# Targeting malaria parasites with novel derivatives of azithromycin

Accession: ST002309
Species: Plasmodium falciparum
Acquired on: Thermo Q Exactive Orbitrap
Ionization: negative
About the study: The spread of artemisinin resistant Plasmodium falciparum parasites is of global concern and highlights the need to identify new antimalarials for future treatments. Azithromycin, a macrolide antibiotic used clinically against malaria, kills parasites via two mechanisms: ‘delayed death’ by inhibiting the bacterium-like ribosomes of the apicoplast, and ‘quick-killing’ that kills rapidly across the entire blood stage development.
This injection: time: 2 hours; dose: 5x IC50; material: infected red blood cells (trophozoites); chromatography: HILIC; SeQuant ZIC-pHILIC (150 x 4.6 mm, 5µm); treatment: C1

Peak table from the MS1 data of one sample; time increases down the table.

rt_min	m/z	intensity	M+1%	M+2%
21.78	311.850	4.6e4	-	-
21.80	285.879	5.6e4	-	-
21.80	350.826	3.3e4	-	-
21.81	380.821	4.7e4	-	-
21.81	208.916	4.0e4	-	-
21.83	302.866	5.1e4	-	-
21.83	244.905	4.4e4	-	-
21.83	237.895	4.4e4	-	-
21.83	278.864	4.3e4	-	-
21.83	338.836	3.5e4	-	-
21.83	335.852	3.2e4	-	-
21.85	235.905	6.1e4	-	-
21.85	329.833	3.0e4	-	-
21.86	280.906	4.0e4	-	-
21.86	273.884	3.5e4	-	-
21.88	96.970	2.1e5	-	-
21.88	314.849	7.1e4	-	-
21.88	299.857	4.5e4	-	-
21.88	332.842	4.4e4	-	-
21.88	352.840	3.4e4	-	-
21.88	199.911	3.3e4	-	-
21.90	252.893	8.8e4	-	-
21.90	229.888	4.4e4	-	-
21.93	249.884	7.1e4	-	-
21.97	261.876	3.1e4	-	-
22.07	131.083	1.3e5	-	-
22.09	205.051	3.4e4	-	-
22.12	96.960	1.4e5	-	-
22.12	94.981	9.7e4	-	-
22.24	264.884	3.5e4	-	-
22.31	344.853	3.1e4	-	-
22.31	257.869	3.1e4	-	-
22.38	267.872	3.6e4	-	-
22.50	96.960	1.2e5	-	-
22.60	94.981	1.1e5	-	-
22.64	321.017	5.6e4	-	-
22.64	569.266	4.5e4	34	-
22.66	96.960	1.2e5	-	-
22.66	487.306	8.1e4	-	-
22.66	515.330	5.5e4	-	-
